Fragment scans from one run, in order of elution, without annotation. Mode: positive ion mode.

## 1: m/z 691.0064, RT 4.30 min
112.097 / 2451;
240.225 / 2388;
321.955 / 1871;
336.984 / 2258;
342.019 / 2710;
346.015 / 4968;
347.021 / 2903;
348.891 / 2258;
389.124 / 1871;
397.022 / 2194;
516.037 / 2258;
548.559 / 2129;
573.161 / 2258;
594.871 / 2517;
603.024 / 5288;
604.015 / 2710;
647.030 / 10000;
648.010 / 5615

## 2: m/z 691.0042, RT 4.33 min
98.055 / 2252;
113.102 / 5386;
116.076 / 2637;
286.930 / 1923;
300.015 / 2032;
303.024 / 2142;
342.004 / 3022;
345.988 / 4451;
432.998 / 2197;
496.885 / 1868;
561.173 / 1923;
574.941 / 2142;
579.120 / 2087;
585.007 / 2197;
603.018 / 5386;
604.021 / 3901;
647.021 / 10000;
648.039 / 3955

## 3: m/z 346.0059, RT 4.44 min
94.061 / 580;
97.074 / 1875;
100.092 / 489;
100.968 / 398;
101.958 / 386;
111.089 / 670;
112.097 / 5034;
113.105 / 829;
117.981 / 421;
127.983 / 477;
174.068 / 466;
204.058 / 477;
258.030 / 1364;
260.143 / 557;
299.055 / 409;
302.018 / 10000;
303.025 / 2625;
344.021 / 409

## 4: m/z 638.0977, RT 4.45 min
102.049 / 364;
114.073 / 385;
132.066 / 1350;
293.097 / 10000;
294.092 / 1952;
346.001 / 315;
347.026 / 1462;
578.259 / 357;
578.952 / 357

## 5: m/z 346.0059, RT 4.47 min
95.966 / 889;
97.017 / 889;
97.069 / 4172;
98.074 / 2067;
99.092 / 1488;
111.089 / 3181;
112.102 / 6572;
113.090 / 909;
114.936 / 971;
140.003 / 889;
140.986 / 847;
143.138 / 909;
229.997 / 889;
232.944 / 971;
258.029 / 5767;
302.020 / 10000;
303.025 / 3472;
346.009 / 909

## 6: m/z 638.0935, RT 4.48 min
132.062 / 1732;
293.100 / 10000;
294.102 / 1542;
347.011 / 669;
348.046 / 395

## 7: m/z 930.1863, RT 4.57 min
190.172 / 2455;
293.087 / 10000;
295.912 / 637;
320.060 / 1909;
321.241 / 1818;
349.084 / 818;
362.441 / 1000;
540.924 / 1273;
637.424 / 1182;
639.120 / 2637;
640.088 / 909;
642.096 / 2727;
684.878 / 1455;
716.157 / 545;
802.750 / 2181;
821.258 / 1182

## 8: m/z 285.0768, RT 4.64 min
104.046 / 1135;
107.083 / 1003;
125.013 / 976;
255.082 / 897;
257.125 / 1214;
285.075 / 10000

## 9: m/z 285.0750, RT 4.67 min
101.063 / 8600;
103.034 / 10000;
111.075 / 7021;
116.050 / 9650;
133.997 / 3333;
161.113 / 3510;
255.064 / 4212;
256.063 / 5967;
257.094 / 7196

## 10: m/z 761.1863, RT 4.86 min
102.045 / 797;
122.050 / 722;
303.027 / 1222;
315.079 / 2407;
343.119 / 741;
346.008 / 926;
372.191 / 10000;
373.198 / 3462;
374.205 / 1333;
396.893 / 889;
428.959 / 944;
442.988 / 759;
498.024 / 815;
509.858 / 889;
536.120 / 778;
662.069 / 1462;
711.568 / 741;
718.967 / 797

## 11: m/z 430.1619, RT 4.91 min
94.055 / 4001;
96.075 / 10000;
114.047 / 4476;
119.073 / 4572;
121.044 / 3905;
122.090 / 3905;
154.081 / 4857;
270.120 / 3809;
280.103 / 3142;
282.158 / 4286;
284.223 / 3620;
290.055 / 3238;
329.176 / 3905;
359.165 / 3142;
367.091 / 3142;
368.089 / 3716;
388.302 / 3809;
394.131 / 4001

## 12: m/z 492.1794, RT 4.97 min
91.047 / 1079;
115.051 / 947;
137.065 / 869;
167.038 / 1210;
299.114 / 1815;
302.003 / 1079;
314.138 / 1237;
316.149 / 7949;
341.154 / 947;
346.015 / 974;
372.214 / 869;
376.215 / 974;
394.887 / 789;
399.971 / 842;
423.154 / 869;
489.323 / 1553;
490.338 / 947;
492.178 / 10000

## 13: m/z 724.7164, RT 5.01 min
97.021 / 908;
100.084 / 10000;
101.105 / 1586;
118.085 / 2264;
126.088 / 1426;
144.103 / 3379;
286.064 / 989;
298.102 / 816;
303.109 / 885;
322.162 / 851;
329.073 / 2471;
340.164 / 3713;
384.153 / 2874;
443.041 / 1403;
484.089 / 851;
528.076 / 897;
549.133 / 1080;
647.003 / 782

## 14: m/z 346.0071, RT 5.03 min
97.073 / 2588;
98.074 / 905;
99.089 / 976;
102.040 / 735;
109.068 / 467;
109.975 / 537;
111.096 / 1711;
112.097 / 10000;
116.987 / 495;
154.013 / 665;
175.089 / 848;
244.111 / 693;
258.021 / 2037;
259.017 / 537;
302.016 / 7412;
303.020 / 3098;
313.171 / 552;
344.152 / 580

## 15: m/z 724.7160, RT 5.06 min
100.077 / 10000;
101.094 / 1455;
118.078 / 993;
126.088 / 1028;
144.101 / 3022;
145.048 / 828;
151.072 / 732;
253.039 / 767;
286.080 / 845;
303.096 / 801;
306.153 / 688;
307.175 / 610;
322.168 / 793;
329.073 / 1628;
340.166 / 1411;
384.156 / 3477;
430.147 / 505;
443.024 / 505

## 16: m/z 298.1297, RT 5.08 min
89.054 / 374;
103.037 / 8452;
114.033 / 566;
118.907 / 445;
119.066 / 435;
131.070 / 445;
133.083 / 6250;
151.091 / 404;
163.091 / 364;
177.114 / 445;
283.173 / 10000

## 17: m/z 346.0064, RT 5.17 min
97.071 / 2485;
99.084 / 1697;
99.949 / 769;
111.088 / 2979;
111.980 / 769;
112.098 / 6489;
113.962 / 848;
116.975 / 1322;
124.990 / 750;
127.980 / 1065;
130.962 / 1164;
132.987 / 848;
158.996 / 828;
258.019 / 1262;
302.022 / 10000;
303.029 / 1794;
311.227 / 809;
346.007 / 2524

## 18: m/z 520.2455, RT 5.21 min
133.076 / 381;
151.070 / 627;
171.054 / 302;
313.130 / 789;
327.201 / 10000;
328.197 / 1215;
329.222 / 381;
343.855 / 353;
344.186 / 2139;
345.189 / 358;
368.135 / 2195

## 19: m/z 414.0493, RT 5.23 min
96.994 / 3853;
102.022 / 3108;
105.050 / 3853;
113.024 / 2703;
124.028 / 2905;
125.011 / 3040;
126.016 / 5610;
127.015 / 8379;
141.033 / 2634;
232.098 / 3040;
259.994 / 2500;
268.053 / 10000;
281.089 / 3108;
311.141 / 2771;
316.064 / 2433;
324.058 / 7500;
327.143 / 2905;
330.291 / 2433

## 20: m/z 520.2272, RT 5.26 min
101.023 / 370;
122.031 / 321;
133.098 / 401;
137.058 / 1179;
151.083 / 580;
254.094 / 340;
270.124 / 401;
298.120 / 389;
313.139 / 1142;
327.198 / 10000;
328.203 / 1234;
341.163 / 426;
344.183 / 9459;
345.185 / 1463;
346.193 / 463;
368.136 / 1018;
413.995 / 469;
442.940 / 346

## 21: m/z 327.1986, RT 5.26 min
89.052 / 2467;
102.964 / 1200;
103.070 / 7798;
133.082 / 10000;
147.081 / 3132;
195.099 / 2467;
252.155 / 2200;
263.775 / 1267;
265.127 / 3000;
282.865 / 2200;
283.264 / 2666;
284.183 / 2134;
285.072 / 1666;
285.292 / 2666;
299.849 / 1133;
308.099 / 1533;
311.126 / 3000

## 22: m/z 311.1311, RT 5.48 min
103.034 / 10000;
114.035 / 356;
119.073 / 583;
163.086 / 1521;
276.096 / 777

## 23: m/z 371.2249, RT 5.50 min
103.036 / 5801;
133.085 / 10000;
134.094 / 739;
147.061 / 723;
191.115 / 692;
268.242 / 802;
279.145 / 2139;
283.167 / 1698;
292.033 / 833;
293.010 / 959;
309.151 / 1792;
311.045 / 1321;
327.202 / 4341;
328.198 / 912;
352.135 / 833;
353.242 / 707;
355.158 / 1682;
356.161 / 1132

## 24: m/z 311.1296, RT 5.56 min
103.037 / 10000;
103.863 / 495;
104.033 / 1237;
107.029 / 1237;
109.098 / 1343;
128.002 / 1484;
288.852 / 1802;
295.103 / 848;
309.153 / 1060

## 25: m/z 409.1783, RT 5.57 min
349.190 / 384;
407.188 / 10000

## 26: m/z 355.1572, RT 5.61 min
97.069 / 1516;
103.035 / 10000;
104.045 / 1282;
105.058 / 867;
109.074 / 722;
110.061 / 794;
116.067 / 686;
117.046 / 740;
120.078 / 2905;
121.085 / 1444;
133.093 / 920;
263.135 / 920;
277.168 / 830;
296.145 / 812;
305.098 / 740;
318.664 / 722;
322.172 / 1065;
347.695 / 776

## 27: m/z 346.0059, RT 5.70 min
95.057 / 2401;
97.068 / 3047;
99.091 / 1837;
111.089 / 1076;
112.107 / 3691;
114.043 / 695;
115.972 / 778;
123.007 / 811;
130.997 / 729;
132.982 / 828;
258.028 / 3608;
259.029 / 1705;
300.021 / 695;
302.020 / 10000;
303.015 / 1837;
327.194 / 1324;
328.196 / 927;
344.101 / 1688

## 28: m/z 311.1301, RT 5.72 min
95.075 / 1573;
102.971 / 555;
103.034 / 10000;
104.039 / 5928;
114.091 / 1389;
133.091 / 1852;
147.058 / 1111;
265.022 / 1111;
275.159 / 741

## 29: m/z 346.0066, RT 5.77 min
97.072 / 4561;
99.091 / 995;
102.045 / 647;
111.089 / 2986;
112.099 / 6270;
113.103 / 713;
115.981 / 962;
119.975 / 763;
127.975 / 630;
145.993 / 746;
186.022 / 763;
242.972 / 680;
258.037 / 1891;
259.013 / 663;
302.025 / 10000;
303.024 / 1011;
327.212 / 1011;
344.183 / 1476

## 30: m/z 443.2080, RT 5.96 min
103.039 / 10000;
104.038 / 1359;
131.069 / 815;
133.082 / 651;
134.092 / 534;
163.092 / 563;
191.129 / 437;
258.024 / 602;
294.185 / 437;
302.005 / 1815;
328.083 / 524;
339.201 / 524;
347.013 / 1165;
367.199 / 446;
397.193 / 486;
397.330 / 486;
411.225 / 612;
429.236 / 1272

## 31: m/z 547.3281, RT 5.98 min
89.052 / 568;
103.039 / 5586;
133.087 / 10000;
134.092 / 514;
284.179 / 832;
309.186 / 899;
310.196 / 500;
353.201 / 1143;
371.226 / 1271;
412.250 / 1284;
415.249 / 548;
441.257 / 555;
459.275 / 1177;
485.263 / 1467;
503.295 / 1691;
531.267 / 1779;
545.244 / 730;
547.320 / 6289

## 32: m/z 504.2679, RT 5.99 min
103.037 / 10000;
133.088 / 1392;
279.148 / 909;
295.168 / 469;
297.152 / 305;
323.167 / 682;
341.180 / 411;
367.185 / 352;
383.225 / 561;
385.204 / 331;
411.219 / 352;
429.230 / 425;
441.233 / 2013;
442.228 / 334;
487.235 / 2117;
504.263 / 1034

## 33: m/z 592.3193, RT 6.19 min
103.036 / 10000;
104.036 / 471;
279.142 / 1593;
297.171 / 306;
323.174 / 1212;
339.206 / 450;
367.203 / 1077;
385.207 / 570;
411.214 / 450;
455.244 / 423;
473.261 / 681;
517.285 / 465;
529.280 / 2400;
530.282 / 858;
575.284 / 6948;
576.295 / 2097;
577.291 / 588;
592.316 / 8892

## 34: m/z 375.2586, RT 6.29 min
83.043 / 1401;
88.066 / 1348;
98.090 / 5366;
99.000 / 1240;
103.040 / 2910;
107.070 / 1294;
109.064 / 1968;
110.114 / 1401;
113.060 / 2426;
115.067 / 3450;
116.095 / 10000;
119.087 / 2345;
274.169 / 1348;
296.207 / 4124;
319.139 / 2372;
327.141 / 2211;
359.141 / 1240;
375.263 / 2156

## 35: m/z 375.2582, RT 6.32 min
83.040 / 2134;
98.091 / 6719;
100.070 / 2174;
103.034 / 3914;
105.042 / 2727;
109.069 / 3320;
110.092 / 2015;
115.073 / 4861;
116.105 / 10000;
296.223 / 3716;
303.159 / 2134;
310.206 / 1897;
327.168 / 2015;
337.241 / 3914;
337.719 / 2056;
357.188 / 4387;
359.839 / 2056;
361.200 / 1937

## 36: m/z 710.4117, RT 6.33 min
103.035 / 2191;
133.077 / 232;
309.191 / 381;
310.175 / 369;
344.026 / 249;
346.004 / 485;
353.233 / 468;
367.198 / 481;
647.025 / 916;
647.364 / 377;
647.999 / 273;
649.030 / 418;
650.390 / 244;
690.989 / 886;
692.014 / 331;
693.392 / 4690;
694.386 / 2167;
710.413 / 10000

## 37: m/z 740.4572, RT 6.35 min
120.072 / 279;
148.059 / 268;
253.089 / 338;
280.091 / 268;
293.081 / 665;
309.194 / 622;
327.292 / 284;
331.928 / 268;
397.247 / 289;
441.270 / 359;
485.285 / 525;
662.393 / 273;
723.440 / 5801;
724.433 / 1543;
724.650 / 665;
725.435 / 723;
726.331 / 273;
740.458 / 10000

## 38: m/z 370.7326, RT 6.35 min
87.038 / 328;
101.049 / 412;
103.036 / 10000;
110.082 / 328;
111.043 / 534;
129.066 / 542;
136.029 / 313;
175.085 / 351;
258.196 / 374;
268.043 / 328;
279.132 / 1670;
280.142 / 740;
290.998 / 336;
308.082 / 320;
309.155 / 1533;
311.201 / 320;
327.159 / 374;
335.111 / 366

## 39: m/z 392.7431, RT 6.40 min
58.936 / 789;
95.044 / 3816;
103.033 / 10000;
105.071 / 1842;
133.085 / 3947;
277.009 / 1710;
299.055 / 4735;
309.215 / 3684;
313.117 / 6053;
321.373 / 2762;
321.917 / 3158;
326.232 / 4604;
341.160 / 4473;
358.204 / 2500;
358.899 / 921;
374.299 / 4866;
389.163 / 789;
390.890 / 1579

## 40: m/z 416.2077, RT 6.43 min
99.036 / 597;
103.036 / 10000;
104.032 / 974;
115.069 / 531;
121.080 / 509;
131.060 / 531;
134.083 / 498;
147.081 / 531;
270.158 / 531;
279.132 / 1991;
295.184 / 786;
304.040 / 542;
323.176 / 1471;
331.171 / 443;
336.077 / 443;
341.163 / 829;
353.186 / 2080;
399.180 / 775

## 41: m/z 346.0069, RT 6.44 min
91.049 / 840;
94.054 / 703;
97.069 / 1721;
98.073 / 1157;
99.089 / 1267;
100.959 / 661;
110.065 / 661;
111.088 / 2286;
112.100 / 10000;
113.101 / 909;
120.081 / 785;
258.030 / 1005;
302.021 / 9697;
303.023 / 2590;
328.106 / 703;
341.333 / 744;
344.070 / 840;
344.173 / 1116

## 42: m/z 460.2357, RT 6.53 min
103.035 / 10000;
104.036 / 1159;
105.042 / 377;
111.091 / 518;
113.090 / 556;
121.082 / 490;
279.148 / 669;
282.116 / 537;
302.023 / 1404;
323.162 / 1254;
339.201 / 565;
346.005 / 1301;
350.684 / 386;
358.238 / 396;
367.187 / 726;
397.213 / 2761;
442.163 / 717;
460.241 / 1508

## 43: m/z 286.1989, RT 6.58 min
103.078 / 739;
107.870 / 383;
114.136 / 264;
117.052 / 580;
193.077 / 660;
227.127 / 554;
264.170 / 726;
269.167 / 66;
284.004 / 92;
284.688 / 92;
286.197 / 10000

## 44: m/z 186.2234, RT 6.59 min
101.332 / 1163;
128.264 / 814;
129.559 / 388;
130.159 / 10000;
135.635 / 930

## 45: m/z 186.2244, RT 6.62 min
100.108 / 429;
104.903 / 358;
126.084 / 450;
128.141 / 409;
130.155 / 10000;
131.160 / 1953;
186.224 / 2791

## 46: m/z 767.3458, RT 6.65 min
343.156 / 1304;
345.166 / 475;
381.985 / 343;
386.172 / 458;
501.186 / 1096;
502.189 / 339;
519.198 / 10000;
520.198 / 3862;
521.229 / 467;
642.261 / 440;
765.317 / 819;
767.350 / 9995

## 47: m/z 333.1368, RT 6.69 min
91.041 / 840;
93.060 / 960;
96.039 / 980;
110.059 / 880;
136.064 / 1000;
148.073 / 860;
157.072 / 1000;
177.105 / 1120;
256.136 / 880;
269.137 / 960;
270.125 / 1000;
273.061 / 820;
275.104 / 840;
283.211 / 840;
288.124 / 840;
315.137 / 1780;
331.108 / 1040;
333.138 / 10000

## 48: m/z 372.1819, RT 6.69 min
97.009 / 1307;
103.037 / 10000;
105.076 / 974;
107.046 / 5332;
109.074 / 1256;
110.070 / 1051;
119.070 / 1359;
129.064 / 1230;
133.072 / 1154;
134.072 / 1077;
149.092 / 1538;
279.135 / 3359;
303.134 / 1025;
309.152 / 2384;
313.069 / 1615;
335.094 / 1051;
335.190 / 1128;
355.147 / 1948

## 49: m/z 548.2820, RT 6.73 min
103.033 / 9951;
109.101 / 2815;
279.175 / 4126;
303.187 / 2913;
321.183 / 4126;
340.246 / 3154;
341.208 / 2233;
345.999 / 2330;
357.206 / 3542;
370.032 / 2524;
370.965 / 2524;
385.197 / 2379;
389.183 / 10000;
411.214 / 3059;
445.297 / 2815;
485.261 / 5049;
531.268 / 5049;
532.259 / 3689

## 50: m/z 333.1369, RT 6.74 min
103.049 / 3106;
106.078 / 3635;
118.055 / 8941;
120.086 / 2878;
122.057 / 3030;
143.080 / 4392;
144.074 / 3711;
146.093 / 3106;
172.013 / 3106;
237.090 / 3787;
269.119 / 7044;
275.107 / 3257;
282.023 / 3483;
283.172 / 3181;
290.122 / 4618;
315.129 / 10000;
316.178 / 3030;
328.995 / 3863

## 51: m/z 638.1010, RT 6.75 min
112.103 / 429;
114.051 / 1121;
115.051 / 511;
132.067 / 635;
160.071 / 371;
171.134 / 379;
293.096 / 10000;
294.100 / 800;
302.018 / 981;
346.008 / 5386;
346.999 / 849;
355.184 / 388;
449.111 / 388;
465.305 / 355;
574.302 / 355;
611.230 / 470;
619.276 / 997;
636.350 / 1459

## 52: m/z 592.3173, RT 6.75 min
103.032 / 10000;
107.073 / 4956;
112.099 / 3998;
235.123 / 4609;
269.123 / 3913;
285.093 / 3478;
303.250 / 3304;
344.165 / 9561;
366.330 / 3478;
367.191 / 3739;
388.214 / 3825;
443.153 / 3478;
518.268 / 7478;
529.296 / 4780;
550.879 / 3565;
575.279 / 6085;
576.298 / 3739;
577.203 / 3390

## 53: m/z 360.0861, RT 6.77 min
123.047 / 365;
177.023 / 260;
259.040 / 399;
260.057 / 441;
262.082 / 348;
273.056 / 3088;
274.052 / 1137;
275.062 / 1070;
287.094 / 252;
288.073 / 269;
301.116 / 403;
317.055 / 260;
331.060 / 739;
342.084 / 277;
344.075 / 294;
346.012 / 789;
358.199 / 1150;
360.088 / 10000

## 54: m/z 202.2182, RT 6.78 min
79.002 / 309;
100.111 / 5332;
102.062 / 381;
142.019 / 524;
142.156 / 10000;
143.170 / 1166;
145.067 / 524

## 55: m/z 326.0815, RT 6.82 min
102.043 / 155;
103.036 / 59;
121.037 / 52;
258.047 / 106;
270.100 / 70;
273.072 / 105;
276.098 / 69;
283.045 / 111;
284.049 / 67;
285.062 / 138;
286.049 / 61;
289.037 / 157;
290.103 / 305;
291.112 / 1221;
292.119 / 221;
309.068 / 52;
311.067 / 55;
326.084 / 10000

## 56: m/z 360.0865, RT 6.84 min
111.082 / 221;
117.052 / 493;
125.017 / 353;
273.056 / 1963;
274.055 / 570;
275.051 / 590;
299.081 / 376;
300.035 / 303;
302.026 / 562;
329.118 / 206;
331.063 / 299;
342.070 / 372;
344.084 / 260;
346.000 / 248;
357.866 / 213;
358.073 / 314;
358.206 / 822;
360.089 / 10000

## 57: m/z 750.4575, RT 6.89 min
102.081 / 4514;
123.077 / 1287;
144.102 / 2233;
326.076 / 1044;
339.213 / 874;
381.232 / 1505;
381.350 / 679;
382.224 / 656;
413.249 / 5195;
542.325 / 1359;
560.350 / 1626;
561.334 / 934;
592.368 / 10000;
593.370 / 3921;
594.368 / 1542;
718.454 / 1007;
719.447 / 668;
750.460 / 9541

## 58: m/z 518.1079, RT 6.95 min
95.065 / 399;
125.016 / 381;
262.068 / 470;
270.032 / 363;
288.089 / 638;
297.056 / 984;
324.065 / 5938;
325.065 / 1197;
325.159 / 452;
326.062 / 2172;
342.078 / 1445;
343.072 / 585;
346.007 / 541;
355.938 / 390;
439.989 / 399;
465.241 / 417;
503.282 / 417;
518.115 / 10000

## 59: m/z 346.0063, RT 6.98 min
97.068 / 2179;
99.103 / 643;
111.088 / 2529;
111.956 / 599;
112.101 / 4458;
127.973 / 629;
131.973 / 599;
200.958 / 746;
256.057 / 746;
258.043 / 1024;
302.022 / 10000;
302.205 / 746;
303.018 / 1375;
315.144 / 614;
326.069 / 921;
327.082 / 1901;
329.198 / 717;
344.081 / 2236

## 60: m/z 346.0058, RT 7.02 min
97.071 / 7100;
98.088 / 1305;
111.087 / 3152;
112.098 / 9053;
113.984 / 847;
123.989 / 881;
133.982 / 1237;
186.023 / 864;
204.042 / 831;
258.025 / 1831;
301.029 / 898;
302.019 / 10000;
302.149 / 831;
303.016 / 2407;
326.068 / 1305;
327.076 / 847;
327.196 / 949;
344.075 / 2491

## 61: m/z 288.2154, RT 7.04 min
91.052 / 589;
121.020 / 294;
125.057 / 515;
144.105 / 417;
152.997 / 712;
157.020 / 270;
171.002 / 380;
266.943 / 147;
286.067 / 466;
288.211 / 10000

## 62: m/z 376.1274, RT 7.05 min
102.027 / 2500;
105.064 / 2196;
107.078 / 3261;
116.044 / 4360;
121.065 / 2287;
128.048 / 5000;
135.080 / 3446;
144.044 / 2683;
281.180 / 5091;
305.194 / 2591;
311.209 / 2164;
321.169 / 1981;
323.199 / 4483;
324.198 / 2164;
330.137 / 2470;
341.204 / 5974;
359.217 / 7591;
374.110 / 10000

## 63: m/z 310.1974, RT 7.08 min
85.024 / 730;
91.045 / 762;
94.066 / 587;
103.051 / 428;
107.045 / 476;
109.099 / 714;
116.059 / 635;
120.085 / 555;
121.098 / 603;
122.883 / 286;
130.058 / 492;
132.095 / 619;
149.135 / 730;
249.037 / 238;
267.826 / 555;
277.192 / 492;
308.671 / 286;
310.198 / 10000

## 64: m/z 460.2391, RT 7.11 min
99.094 / 1464;
103.044 / 3416;
191.086 / 1603;
282.191 / 1428;
302.012 / 4844;
303.019 / 1533;
323.180 / 1428;
327.211 / 1324;
341.177 / 2056;
345.105 / 1428;
346.010 / 10000;
352.228 / 1219;
363.208 / 3135;
370.143 / 1428;
385.819 / 1567;
397.203 / 7388;
401.113 / 1567;
444.202 / 1394

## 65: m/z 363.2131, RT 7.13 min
91.049 / 923;
97.068 / 655;
105.083 / 623;
111.097 / 666;
112.103 / 956;
117.071 / 838;
121.057 / 934;
258.024 / 741;
300.195 / 881;
302.014 / 9185;
303.026 / 1525;
309.185 / 870;
327.204 / 1235;
328.199 / 1096;
346.008 / 4565;
346.229 / 731;
347.014 / 666;
363.212 / 10000

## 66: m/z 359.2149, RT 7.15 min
86.030 / 5515;
103.026 / 6091;
105.035 / 4252;
111.086 / 5288;
112.090 / 5861;
129.071 / 4482;
163.107 / 4252;
185.071 / 4252;
222.132 / 5173;
265.036 / 5745;
268.098 / 8964;
274.059 / 8042;
281.177 / 7588;
295.175 / 5288;
305.207 / 6552;
323.186 / 5403;
341.235 / 10000;
357.223 / 5058

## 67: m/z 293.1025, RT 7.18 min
88.030 / 2751;
94.041 / 1697;
96.038 / 2385;
114.053 / 826;
115.959 / 3257;
123.114 / 1973;
132.065 / 10000;
133.975 / 1926;
160.058 / 1926;
161.037 / 1101

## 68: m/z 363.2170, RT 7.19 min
95.079 / 1129;
97.070 / 1444;
105.069 / 789;
107.100 / 850;
111.087 / 934;
112.104 / 1918;
121.058 / 1007;
258.033 / 1371;
267.175 / 1311;
281.184 / 1287;
299.191 / 679;
302.020 / 10000;
303.015 / 1602;
327.192 / 2148;
346.003 / 2839;
347.017 / 1420;
361.215 / 1687;
363.213 / 5181

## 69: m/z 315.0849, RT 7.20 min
91.037 / 657;
213.107 / 930;
256.134 / 1157;
268.063 / 590;
269.108 / 1021;
285.282 / 839;
296.222 / 726;
299.118 / 476;
310.732 / 295;
312.208 / 657;
313.196 / 204;
313.376 / 181;
315.082 / 10000

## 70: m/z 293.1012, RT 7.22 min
102.047 / 1875;
115.978 / 2084;
116.063 / 2969;
119.073 / 1927;
123.073 / 2240;
132.065 / 10000;
137.902 / 312;
160.062 / 7344;
277.214 / 989

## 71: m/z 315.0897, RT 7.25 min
99.082 / 7079;
109.913 / 1231;
148.058 / 1539;
255.157 / 8306;
255.323 / 1692;
297.754 / 1539;
306.934 / 6308;
313.261 / 10000;
313.390 / 2617

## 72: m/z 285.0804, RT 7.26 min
91.053 / 1247;
98.991 / 808;
110.999 / 993;
269.244 / 808;
285.079 / 10000

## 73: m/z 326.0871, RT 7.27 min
99.015 / 1607;
103.047 / 2087;
126.049 / 1767;
148.063 / 1928;
216.090 / 2008;
256.063 / 2248;
266.164 / 1646;
274.083 / 3091;
276.097 / 1848;
285.048 / 1646;
285.123 / 1967;
285.277 / 2128;
289.063 / 4419;
291.117 / 10000;
305.055 / 2008;
307.051 / 2289;
309.069 / 1727;
313.711 / 1727

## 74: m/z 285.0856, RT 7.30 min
92.922 / 424;
97.049 / 398;
111.041 / 1512;
117.046 / 530;
118.048 / 1220;
120.969 / 212;
129.099 / 1194;
132.051 / 1141;
139.101 / 849;
154.044 / 928;
268.964 / 159;
269.124 / 1008;
285.082 / 10000

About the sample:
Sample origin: Homo sapiens
Mass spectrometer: micrOTOF-Q II
Study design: Metabolomics and lipidomics of cells infected with SARS-CoV-2 to find biomarkers of the inflammatory condition.
Sample: method: HPLC-MS, micrOTOF-Q II
Title: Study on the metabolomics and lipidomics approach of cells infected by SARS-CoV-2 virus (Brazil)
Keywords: mass spectrometry, metabolomics, lipidomics, SARS-CoV-2
